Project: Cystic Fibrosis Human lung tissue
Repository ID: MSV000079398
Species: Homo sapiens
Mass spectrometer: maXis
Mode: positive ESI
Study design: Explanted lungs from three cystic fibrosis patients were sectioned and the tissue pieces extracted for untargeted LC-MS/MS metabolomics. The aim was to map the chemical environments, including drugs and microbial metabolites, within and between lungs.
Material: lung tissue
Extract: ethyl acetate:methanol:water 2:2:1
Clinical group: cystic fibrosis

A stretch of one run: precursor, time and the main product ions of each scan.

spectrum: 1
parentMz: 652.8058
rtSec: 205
m_z: [129.102, 147.112, 203.083, 209.095, 226.120, 244.130, 258.144, 276.150, 314.170, 344.126, 379.162, 387.171, 415.162, 448.163, 468.223, 517.214, 544.207, 652.806]
height: [32, 11, 4, 6, 9, 8, 10, 6, 4, 5, 5, 4, 14, 6, 5, 5, 12, 100]

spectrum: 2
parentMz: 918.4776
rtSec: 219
m_z: [215.140, 342.131, 408.224, 413.169, 414.176, 431.180, 432.186, 670.308, 694.379, 909.465, 909.979, 910.457, 910.969]
height: [90, 92, 38, 88, 92, 87, 73, 41, 77, 100, 57, 64, 42]

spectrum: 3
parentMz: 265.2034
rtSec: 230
m_z: [112.114, 126.089, 198.155, 199.150, 205.164, 206.171, 207.161, 214.170, 235.174, 244.180, 245.184, 256.197, 265.204]
height: [2, 2, 12, 2, 2, 5, 7, 2, 13, 44, 2, 3, 100]

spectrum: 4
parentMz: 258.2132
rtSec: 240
m_z: [98.093, 100.111, 249.206, 258.213]
height: [6, 6, 7, 100]

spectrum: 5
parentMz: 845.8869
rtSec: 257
m_z: [120.082, 166.084, 245.078, 267.133, 328.112, 346.122, 347.132, 445.186, 491.176, 509.189, 608.255, 816.393, 843.137, 843.383, 843.636, 843.890, 844.138, 845.890]
height: [11, 14, 25, 23, 21, 14, 10, 9, 24, 9, 18, 9, 26, 20, 28, 30, 23, 100]

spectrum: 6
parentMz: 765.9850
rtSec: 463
m_z: [104.108, 105.107, 184.071, 313.268, 459.245, 460.249, 496.345, 518.322, 519.323, 520.325, 763.993]
height: [25, 5, 7, 5, 37, 10, 7, 100, 33, 11, 7]

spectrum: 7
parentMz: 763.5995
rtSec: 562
m_z: [184.072, 185.077, 186.075, 759.573, 760.576, 761.581, 763.591]
height: [100, 24, 8, 14, 14, 9, 5]

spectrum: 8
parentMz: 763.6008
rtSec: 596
m_z: [184.073, 185.076, 759.571, 760.576, 761.586]
height: [100, 14, 23, 23, 13]

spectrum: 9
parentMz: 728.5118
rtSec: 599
m_z: [124.994, 146.981, 184.071, 363.286, 523.454, 545.451, 728.510]
height: [6, 14, 100, 5, 4, 7, 32]

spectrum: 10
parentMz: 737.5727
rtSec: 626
m_z: [124.998, 184.074, 185.076, 186.075, 733.555, 734.567, 735.569]
height: [5, 100, 12, 10, 22, 26, 29]

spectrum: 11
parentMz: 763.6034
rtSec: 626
m_z: [125.000, 184.074, 185.076, 759.572, 760.582, 761.586]
height: [4, 100, 10, 11, 12, 6]

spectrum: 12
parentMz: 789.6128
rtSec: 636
m_z: [184.073, 185.075, 785.592, 786.596, 787.599, 789.611]
height: [100, 16, 6, 23, 10, 10]

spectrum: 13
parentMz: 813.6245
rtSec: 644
m_z: [125.001, 146.978, 184.073, 185.075, 207.998, 341.309, 627.525, 758.570, 809.580, 810.599, 811.592, 811.667, 813.619, 813.629]
height: [7, 13, 100, 13, 7, 6, 11, 5, 10, 15, 6, 6, 16, 17]

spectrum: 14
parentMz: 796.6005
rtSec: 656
m_z: [95.084, 125.002, 146.982, 184.073, 185.075, 186.081, 605.549, 781.560, 792.589, 793.596, 794.596, 796.607]
height: [7, 5, 8, 100, 14, 7, 8, 7, 13, 21, 23, 14]

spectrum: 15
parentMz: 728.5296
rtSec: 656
m_z: [124.998, 184.072, 728.524]
height: [6, 100, 12]

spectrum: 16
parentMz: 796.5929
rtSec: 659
m_z: [125.002, 146.978, 184.072, 185.075, 605.540, 653.547, 780.536, 781.540, 792.571, 793.574, 794.577]
height: [5, 6, 100, 12, 5, 7, 5, 5, 7, 13, 6]

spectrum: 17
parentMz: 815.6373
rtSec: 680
m_z: [146.982, 184.073, 185.073, 811.608, 812.620, 813.622, 815.631]
height: [5, 100, 13, 9, 30, 16, 5]

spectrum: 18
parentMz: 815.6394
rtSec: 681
m_z: [184.074, 185.077, 186.079, 811.608, 812.613, 813.619]
height: [100, 10, 5, 8, 15, 19]

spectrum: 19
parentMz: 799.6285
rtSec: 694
m_z: [125.004, 184.073, 185.079, 186.076, 606.558, 790.577, 795.604, 796.609, 797.608]
height: [6, 100, 7, 6, 5, 4, 28, 32, 18]

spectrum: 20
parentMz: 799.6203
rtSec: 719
m_z: [184.073, 185.077, 606.545, 795.603, 796.525, 796.616, 797.516, 797.626, 799.612]
height: [100, 16, 7, 17, 8, 51, 4, 30, 8]

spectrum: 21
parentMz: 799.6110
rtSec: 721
m_z: [124.998, 184.073, 185.076, 186.079, 795.613, 796.525, 796.620, 797.628]
height: [6, 100, 16, 9, 11, 4, 36, 20]

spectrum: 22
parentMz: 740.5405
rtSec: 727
m_z: [124.999, 184.071, 185.076, 311.250, 313.274, 548.473, 597.481, 603.529, 736.575, 737.581, 738.501]
height: [4, 100, 8, 6, 8, 4, 12, 6, 9, 12, 6]

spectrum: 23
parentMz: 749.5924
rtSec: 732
m_z: [109.100, 124.999, 184.072, 185.078, 337.276, 339.285, 361.273, 392.293, 605.553, 611.534, 745.592, 746.598, 747.595]
height: [6, 5, 100, 11, 9, 4, 7, 5, 4, 7, 10, 25, 11]

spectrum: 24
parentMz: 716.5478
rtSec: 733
m_z: [124.996, 184.073, 185.077, 578.519]
height: [6, 100, 5, 5]

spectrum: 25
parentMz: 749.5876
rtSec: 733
m_z: [124.998, 184.072, 185.078, 361.276, 392.289, 745.593, 746.597, 747.604, 749.595]
height: [6, 100, 18, 10, 5, 9, 23, 17, 6]

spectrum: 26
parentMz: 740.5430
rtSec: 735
m_z: [124.999, 184.072, 185.076, 186.078, 311.253, 312.258, 603.540, 736.573, 737.569, 738.584]
height: [6, 100, 13, 5, 7, 6, 4, 24, 13, 7]

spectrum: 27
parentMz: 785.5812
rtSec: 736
m_z: [124.998, 146.978, 184.072, 185.075, 337.275, 339.285, 361.280, 599.497, 782.562, 783.576, 785.580]
height: [7, 10, 100, 8, 14, 7, 7, 8, 7, 12, 5]

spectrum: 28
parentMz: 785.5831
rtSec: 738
m_z: [125.000, 146.982, 184.073, 185.072, 313.269, 599.503, 781.558, 782.562, 783.563, 785.589]
height: [7, 5, 100, 10, 6, 15, 7, 9, 9, 5]

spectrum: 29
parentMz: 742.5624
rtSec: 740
m_z: [125.000, 184.073, 185.076]
height: [5, 100, 7]

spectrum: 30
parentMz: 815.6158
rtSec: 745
m_z: [104.104, 124.997, 184.072, 185.073, 186.077, 339.284, 625.513, 626.519, 811.601, 812.600, 813.611]
height: [5, 5, 100, 25, 8, 17, 18, 7, 41, 31, 11]

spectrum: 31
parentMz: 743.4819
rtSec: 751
m_z: [184.073, 185.077, 195.004, 550.493, 551.483, 734.546, 734.582, 743.479]
height: [100, 8, 9, 7, 7, 5, 6, 8]

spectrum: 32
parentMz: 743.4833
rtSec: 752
m_z: [184.073, 195.002, 550.487, 743.479]
height: [100, 6, 7, 6]

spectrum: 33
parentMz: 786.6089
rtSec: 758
m_z: [124.998, 146.982, 184.075, 185.073, 186.084, 599.504, 600.516, 601.525, 782.575, 783.569, 784.607, 786.610]
height: [7, 5, 100, 10, 5, 9, 6, 7, 10, 10, 9, 16]

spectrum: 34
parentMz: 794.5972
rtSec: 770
m_z: [184.071, 185.071, 195.001, 339.288, 340.289, 341.293, 601.519, 602.514, 605.540, 734.552, 735.565, 790.599, 794.594]
height: [84, 8, 13, 100, 21, 6, 14, 15, 8, 7, 8, 5, 22]

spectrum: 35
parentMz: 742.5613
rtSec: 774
m_z: [184.073, 313.273, 549.483, 550.493, 742.554]
height: [100, 11, 5, 9, 7]

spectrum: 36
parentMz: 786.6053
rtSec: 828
m_z: [125.000, 146.981, 184.074, 185.076, 782.564, 783.564, 784.496, 784.577, 786.606]
height: [7, 6, 100, 11, 10, 7, 8, 4, 37]

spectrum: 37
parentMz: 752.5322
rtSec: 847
m_z: [145.101, 146.983, 184.074, 185.079, 279.271, 385.269, 386.282, 551.510, 573.491, 613.562, 748.543, 752.524]
height: [6, 16, 100, 10, 7, 9, 7, 8, 5, 5, 5, 13]

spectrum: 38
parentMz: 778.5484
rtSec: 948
m_z: [125.001, 146.983, 184.076, 577.522, 778.553]
height: [10, 6, 100, 5, 9]

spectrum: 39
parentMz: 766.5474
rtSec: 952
m_z: [164.004, 184.074, 185.078, 186.080, 349.208, 577.523, 578.525, 625.526, 626.525, 762.591, 763.605, 764.556]
height: [4, 100, 10, 11, 6, 9, 5, 12, 7, 27, 9, 14]

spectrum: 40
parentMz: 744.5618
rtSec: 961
m_z: [125.001, 184.074, 185.078, 601.524, 602.534, 744.563]
height: [4, 100, 8, 9, 4, 16]

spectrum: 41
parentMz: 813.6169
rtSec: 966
m_z: [125.002, 184.074, 185.075, 809.585, 810.593, 811.603, 813.624]
height: [5, 100, 7, 5, 27, 18, 7]

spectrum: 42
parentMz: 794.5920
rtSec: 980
m_z: [125.000, 146.981, 184.072, 185.077, 339.287, 603.526, 604.533, 605.547, 621.479, 782.570, 783.555, 790.565, 791.568, 792.586]
height: [8, 8, 100, 10, 6, 7, 5, 7, 6, 12, 6, 11, 10, 19]

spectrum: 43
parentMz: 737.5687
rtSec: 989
m_z: [184.071, 185.073, 733.547, 734.559, 735.564]
height: [100, 13, 7, 33, 16]

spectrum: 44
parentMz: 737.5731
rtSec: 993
m_z: [124.998, 184.071, 185.075, 733.540, 734.559, 735.561]
height: [5, 100, 10, 8, 27, 18]

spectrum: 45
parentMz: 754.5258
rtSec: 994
m_z: [146.978, 184.071, 185.075, 549.480, 550.488, 572.465, 573.496, 609.508, 611.534, 612.560, 706.514, 728.504, 729.492, 751.549, 752.547, 754.530]
height: [20, 100, 5, 6, 7, 6, 6, 6, 8, 11, 6, 5, 5, 5, 6, 35]

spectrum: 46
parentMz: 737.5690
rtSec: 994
m_z: [124.997, 184.071, 185.074, 733.549, 734.556, 735.561]
height: [5, 100, 8, 12, 28, 24]

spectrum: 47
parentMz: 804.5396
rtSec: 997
m_z: [146.980, 184.070, 621.472, 804.540]
height: [6, 100, 6, 13]

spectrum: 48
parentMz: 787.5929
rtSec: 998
m_z: [124.999, 184.071, 185.074, 783.560, 784.562, 787.594]
height: [4, 100, 12, 8, 7, 10]

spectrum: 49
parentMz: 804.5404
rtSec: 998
m_z: [146.980, 184.071, 621.475, 804.541]
height: [5, 100, 9, 15]

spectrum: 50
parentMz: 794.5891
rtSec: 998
m_z: [124.995, 146.979, 184.072, 185.074, 603.519, 605.554, 782.568, 790.548, 790.618, 792.560, 794.593]
height: [10, 10, 100, 16, 6, 5, 12, 6, 7, 10, 15]

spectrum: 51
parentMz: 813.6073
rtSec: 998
m_z: [184.070, 185.073, 186.077, 809.572, 810.579, 811.585, 811.656, 813.601]
height: [100, 13, 4, 13, 17, 11, 5, 8]

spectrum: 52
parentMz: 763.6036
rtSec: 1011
m_z: [184.074, 185.077, 759.566, 760.588, 761.589, 763.610]
height: [100, 7, 5, 32, 20, 4]

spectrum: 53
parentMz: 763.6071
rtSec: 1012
m_z: [184.075, 185.076, 760.589, 761.592]
height: [100, 10, 25, 17]

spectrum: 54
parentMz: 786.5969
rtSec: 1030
m_z: [146.979, 184.072, 185.075, 782.567, 783.569, 784.578, 786.597]
height: [4, 100, 13, 7, 9, 9, 18]
